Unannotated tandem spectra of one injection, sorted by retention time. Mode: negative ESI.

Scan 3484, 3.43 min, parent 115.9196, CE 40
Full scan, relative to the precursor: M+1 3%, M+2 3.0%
115.9197:989 99.9247:999

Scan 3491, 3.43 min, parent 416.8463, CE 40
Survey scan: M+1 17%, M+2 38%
219.2571:321 219.2308:999 115.9193:193 99.9242:217

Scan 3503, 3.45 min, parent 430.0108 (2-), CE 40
437.0197:199 339.8441:202 303.4452:233 220.9419:999 141.8708:209 122.3787:189 95.8781:188 85.3923:177 82.3817:193 78.9577:953 63.5636:205

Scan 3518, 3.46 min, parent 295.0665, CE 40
282.8308:834 266.8353:210 250.8409:275 244.7989:192 244.7602:218 221.1782:999 158.9775:259 111.0338:198 104.9329:220 103.9192:296

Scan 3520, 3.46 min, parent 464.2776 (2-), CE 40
464.2785:395 283.8022:310 267.2332:999 224.8374:214 224.8132:380 221.2748:217 218.4698:325 218.4269:302 166.9453:236 98.1274:201 93.6501:197 66.2971:195

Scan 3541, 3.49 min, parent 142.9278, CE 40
113.9248:263 75.0076:999 72.2316:207

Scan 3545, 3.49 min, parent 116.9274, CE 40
116.9277:999 100.9249:16 99.9246:170

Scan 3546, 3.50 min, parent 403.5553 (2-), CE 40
730.6356:234 436.5790:238 297.5909:185 289.8847:206 267.2327:999 224.8222:337 224.8006:301 218.9901:231 218.9398:299 217.2036:224 156.8071:195 134.0466:278 78.9578:739

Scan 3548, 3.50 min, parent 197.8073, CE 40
197.8073:771 169.9067:99 162.8381:999 160.8411:400 142.9453:67 141.9112:151 123.9007:122 122.8929:246 114.9502:75 103.9189:490 98.9554:55 87.9241:77

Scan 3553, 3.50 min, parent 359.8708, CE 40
303.5722:293 221.6642:999 221.6381:742 117.1077:347 82.9595:351

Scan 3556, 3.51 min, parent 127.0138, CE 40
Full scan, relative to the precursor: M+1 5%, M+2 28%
127.0136:999 100.0390:51 99.0074:85 86.0233:76 83.0494:67 71.9229:42

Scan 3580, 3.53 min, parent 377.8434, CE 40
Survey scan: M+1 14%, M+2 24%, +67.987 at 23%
304.7441:261 236.8514:283 222.0352:999 136.1475:249 103.9184:316 67.9657:264

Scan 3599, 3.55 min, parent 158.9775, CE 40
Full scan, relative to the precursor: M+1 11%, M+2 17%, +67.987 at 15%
158.9771:63 130.9825:999 127.8690:68 114.9875:54 102.9876:453 97.0647:52 86.9925:147 70.9977:41

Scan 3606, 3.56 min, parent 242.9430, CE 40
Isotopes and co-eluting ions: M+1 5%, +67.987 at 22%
174.9551:999 146.9600:786 137.1695:58 118.9653:228

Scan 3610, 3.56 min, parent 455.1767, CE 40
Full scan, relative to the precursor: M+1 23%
376.2070:85 299.8264:97 247.3031:86 218.2701:999 126.1529:97

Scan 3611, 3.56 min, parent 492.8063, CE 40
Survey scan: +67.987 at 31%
476.3215:678 280.2087:659 268.8511:825 224.8205:999 218.2272:765 69.9405:630

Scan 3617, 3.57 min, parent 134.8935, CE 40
134.8936:999 99.9248:47 87.0079:8 75.0075:34 72.9920:7

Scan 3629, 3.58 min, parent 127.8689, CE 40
127.8698:999 113.9942:188 100.0393:400 92.1055:184 86.0233:421 68.9970:180 64.9196:161

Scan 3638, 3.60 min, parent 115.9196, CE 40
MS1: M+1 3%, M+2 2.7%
115.9196:991 99.9246:999

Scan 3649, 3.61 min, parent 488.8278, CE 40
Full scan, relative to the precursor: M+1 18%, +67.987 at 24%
445.0536:499 352.8534:999 146.9376:619 126.0089:440 99.0101:503 87.0626:477

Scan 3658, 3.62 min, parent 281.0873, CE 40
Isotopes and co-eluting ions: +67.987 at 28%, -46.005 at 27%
266.8346:131 253.9556:158 232.9390:169 216.9223:133 198.0994:151 174.8772:146 164.9303:307 150.0408:999 136.9953:129 134.8931:166 133.0146:205 103.9190:279

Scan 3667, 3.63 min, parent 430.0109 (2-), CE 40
220.1681:999 220.1409:420 210.5559:171 188.8253:197 179.5684:182 179.2818:185 103.5796:241 78.9578:834 75.9040:227 64.7514:189 64.2275:182 64.1984:182

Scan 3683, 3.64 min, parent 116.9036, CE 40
100.9247:92 99.9246:999

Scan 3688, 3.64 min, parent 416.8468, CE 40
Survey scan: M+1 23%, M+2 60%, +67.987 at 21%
327.9186:126 218.9879:999 178.0740:129 158.9393:118 98.0466:121 86.0646:135

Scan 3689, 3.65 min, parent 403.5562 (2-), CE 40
351.6358:230 267.2331:999 257.1750:280 224.8170:400 219.0139:234 218.9539:337 171.6967:217 98.0500:223 86.2330:211 78.9577:672 62.8134:212 59.9889:264

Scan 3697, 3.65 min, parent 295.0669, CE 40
282.8303:999 250.8405:509 158.9782:493 155.8375:324 125.8293:310

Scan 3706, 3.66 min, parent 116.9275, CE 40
116.9276:999 100.9249:13 99.9246:172

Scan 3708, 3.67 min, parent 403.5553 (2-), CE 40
793.4859:139 323.0367:168 289.8858:201 269.4896:125 267.2326:636 219.6147:999 218.4387:114 152.9953:155 134.0454:130 106.5428:115 78.9579:473 61.4436:118 60.7912:123

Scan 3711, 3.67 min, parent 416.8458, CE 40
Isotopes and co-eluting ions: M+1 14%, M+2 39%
202.9294:999 189.9375:829 147.8708:828 101.0603:667 94.0239:733 88.0106:770

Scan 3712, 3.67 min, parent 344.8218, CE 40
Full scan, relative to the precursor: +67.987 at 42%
321.8313:563 306.0745:562 247.0165:512 219.0913:577 191.1529:650 138.9057:999 119.1186:565 94.9154:644 93.9787:506 84.9357:538

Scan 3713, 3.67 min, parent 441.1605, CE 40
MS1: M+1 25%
406.9392:263 220.2103:657 220.1840:999 211.0290:221 169.9661:254 56.9289:231

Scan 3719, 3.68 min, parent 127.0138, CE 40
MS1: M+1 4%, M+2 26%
127.0138:999 99.0078:62 86.0235:60

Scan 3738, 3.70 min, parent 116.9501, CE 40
116.9484:77 100.9248:96 99.9246:999

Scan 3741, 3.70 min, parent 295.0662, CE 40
282.8310:999 266.8370:295 158.9780:501 100.9336:266 80.9584:280

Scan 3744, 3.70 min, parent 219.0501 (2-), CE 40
224.8044:256 201.8340:390 189.8506:547 184.8752:438 182.8970:263 174.8635:504 166.8646:253 161.8559:999 160.8601:376 129.8663:876 128.8697:349 127.8692:487 103.9192:266 99.9247:481

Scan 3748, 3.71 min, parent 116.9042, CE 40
100.9248:82 99.9247:999

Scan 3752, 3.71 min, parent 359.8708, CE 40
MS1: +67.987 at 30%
303.4461:143 233.8774:110 233.3633:103 219.0818:97 218.4594:999 135.5776:112 67.3729:95 63.9125:112 57.8153:99 50.3249:101

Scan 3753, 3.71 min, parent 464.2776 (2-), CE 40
764.0379:330 464.2794:364 403.1045:242 325.8770:369 267.2331:999 265.2554:280 224.8185:545 218.4931:308 218.4327:335 194.0607:252 146.7980:232 126.5261:259 107.5487:239 77.1844:242

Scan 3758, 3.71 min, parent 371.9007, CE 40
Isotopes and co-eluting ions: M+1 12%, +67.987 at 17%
235.9261:492 221.5431:999 220.4385:247 193.6237:236 162.8406:270 80.5879:259 54.0688:266

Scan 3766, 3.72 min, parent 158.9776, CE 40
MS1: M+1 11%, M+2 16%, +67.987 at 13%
158.9777:82 131.9834:41 130.9825:999 127.8693:60 114.9876:46 102.9875:443 86.9927:144 70.9977:46

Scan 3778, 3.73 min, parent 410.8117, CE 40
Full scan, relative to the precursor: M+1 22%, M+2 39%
342.8266:253 219.2629:999 147.9579:176 136.9084:347 63.0257:165

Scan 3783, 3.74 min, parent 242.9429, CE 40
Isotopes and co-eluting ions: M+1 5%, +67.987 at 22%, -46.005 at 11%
221.0815:251 174.9548:999 146.9602:865 118.9647:157

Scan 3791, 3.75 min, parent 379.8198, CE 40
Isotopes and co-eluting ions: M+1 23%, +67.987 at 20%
283.8406:784 271.8395:340 221.5808:999 99.9601:245 68.6164:286

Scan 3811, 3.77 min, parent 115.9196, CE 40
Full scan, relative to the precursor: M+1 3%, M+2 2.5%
115.9197:999 99.9247:970

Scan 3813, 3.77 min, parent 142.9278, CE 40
121.2501:168 113.9247:233 95.7864:173 85.1630:164 80.1891:160 75.0076:999 58.7409:165

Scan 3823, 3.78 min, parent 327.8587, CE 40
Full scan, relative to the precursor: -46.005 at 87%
317.1022:426 281.8527:999 206.0632:389 53.9061:383 51.0255:378

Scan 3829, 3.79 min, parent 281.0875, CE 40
263.8417:356 257.2340:361 218.8675:443 198.0807:382 164.9308:424 150.0421:507 103.9193:999

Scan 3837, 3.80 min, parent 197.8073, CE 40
197.8073:809 169.9064:93 162.8382:999 160.8412:354 142.9455:64 141.9112:112 123.9007:106 122.8929:259 114.9505:47 103.9190:453 98.9554:41 87.9240:60

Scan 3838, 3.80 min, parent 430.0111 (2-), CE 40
750.0274:224 462.9851:217 221.6059:758 217.4743:230 172.5799:211 165.4127:188 109.1869:204 78.9577:999 77.0430:176 64.9037:200 63.2253:193

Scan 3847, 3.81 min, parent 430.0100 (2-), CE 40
325.0622:220 220.7418:878 220.7142:470 180.5854:229 175.8473:202 125.7103:245 97.0972:198 87.7002:187 78.9576:999

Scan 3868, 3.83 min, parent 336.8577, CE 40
331.7492:914 310.9656:724 292.7831:999 272.0965:727 209.9928:714 142.0406:732

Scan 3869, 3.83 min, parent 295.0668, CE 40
282.8307:999 250.8382:390 186.8647:309 158.9774:350

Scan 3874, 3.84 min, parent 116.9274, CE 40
116.9277:999 100.9251:15 99.9246:179

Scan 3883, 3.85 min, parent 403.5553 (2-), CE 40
734.2131:242 610.6144:219 312.2585:209 267.2329:975 221.8166:999 173.4486:196 152.9946:420 134.0457:336 114.4380:206 98.1105:196 81.9037:199 78.9578:858

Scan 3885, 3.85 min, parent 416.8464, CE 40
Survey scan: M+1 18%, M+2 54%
248.8805:138 220.1950:999 128.0231:141 99.9245:139 57.8956:131

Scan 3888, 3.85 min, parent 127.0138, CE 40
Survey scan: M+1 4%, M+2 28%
127.0134:999 113.1489:37 100.0384:43 99.0079:43 86.0239:70 85.0288:49

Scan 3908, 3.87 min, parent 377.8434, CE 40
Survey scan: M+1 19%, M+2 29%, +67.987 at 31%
219.6466:999 161.2875:136 142.3018:138 95.3372:138

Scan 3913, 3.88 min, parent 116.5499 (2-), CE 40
99.9246:999

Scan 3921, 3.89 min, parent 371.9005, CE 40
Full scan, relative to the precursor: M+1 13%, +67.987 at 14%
303.8507:345 245.1541:330 235.9259:999 190.1642:337 148.0856:356 140.0367:332 106.1220:333 103.9189:362

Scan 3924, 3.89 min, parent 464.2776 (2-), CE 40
656.9951:235 588.7938:268 464.2781:472 267.2346:999 242.7536:202 236.4361:214 232.5237:260 224.8098:485 218.9397:243 218.4712:340 218.4517:308 191.4575:217 65.1527:284

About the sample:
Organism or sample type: Edwardsiella tarda
MS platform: Agilent 6470A
Run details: strain: ATCC 15947; treatment: exogenous L-arginine; time: 5 h; material: Bacterial cells; medium: M9 minimal medium; chromatography: Normal phase; Agilent ZORBAX Eclipse Plus C18 (100 x 2.1 mm, 3.5 µm)
Title: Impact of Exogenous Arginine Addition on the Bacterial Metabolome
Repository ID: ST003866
